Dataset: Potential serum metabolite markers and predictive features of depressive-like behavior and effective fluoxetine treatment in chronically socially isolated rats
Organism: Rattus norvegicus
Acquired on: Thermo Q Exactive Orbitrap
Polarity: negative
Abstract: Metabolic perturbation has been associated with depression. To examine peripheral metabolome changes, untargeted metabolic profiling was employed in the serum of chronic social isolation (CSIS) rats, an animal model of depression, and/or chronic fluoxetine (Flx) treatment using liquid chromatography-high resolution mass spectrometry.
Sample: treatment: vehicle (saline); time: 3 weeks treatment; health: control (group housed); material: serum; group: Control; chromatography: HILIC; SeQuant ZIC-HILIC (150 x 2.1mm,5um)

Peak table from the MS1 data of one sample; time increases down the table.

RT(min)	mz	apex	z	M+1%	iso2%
15.75	238.9320	8.9e3	-	-	-
15.81	164.8370	4.0e5	1	3	10
15.81	189.8589	3.4e5	-	-	-
15.81	141.8691	8.4e4	-	-	-
15.81	214.8807	6.2e4	-	-	-
15.81	143.8662	5.0e4	-	-	-
15.81	170.8718	5.0e4	-	-	-
15.81	201.1251	4.6e4	-	-	-
15.81	214.8976	4.4e4	-	-	-
15.81	89.0164	3.7e4	-	-	-
15.81	128.8793	3.5e4	-	-	-
15.81	185.8461	3.3e4	-	-	-
15.81	170.8341	2.9e4	-	-	-
15.81	172.8686	2.7e4	-	-	-
15.81	186.9303	2.5e4	-	-	-
15.81	197.8904	2.1e4	-	-	-
15.81	122.8955	2.0e4	-	-	-
15.81	98.9651	1.8e4	-	-	-
15.81	241.9163	1.7e4	-	-	-
15.81	243.9680	1.7e4	-	-	-
15.81	168.8372	1.6e4	-	-	-
15.81	172.8311	1.2e4	-	-	-
15.81	139.0161	8.7e3	-	-	-
15.86	118.9054	1.8e5	-	-	-
15.86	159.8797	1.2e5	-	-	-
15.86	98.9568	1.1e5	-	-	-
15.86	161.8768	8.3e4	-	-	-
15.86	158.8478	8.1e4	-	-	-
15.86	203.1044	6.6e4	-	-	-
15.86	164.9484	6.1e4	-	-	-
15.86	216.9098	5.9e4	-	-	-
15.86	183.8491	4.9e4	-	-	-
15.86	191.8559	4.5e4	-	-	-
15.86	185.8664	2.7e4	-	-	-
15.86	196.8855	2.4e4	-	-	-
15.86	152.8962	2.2e4	-	-	-
15.86	97.9604	2.0e4	-	-	-
15.86	297.1204	2.0e4	-	-	-
15.86	208.9743	1.9e4	-	-	-
15.86	125.8744	1.6e4	-	-	-
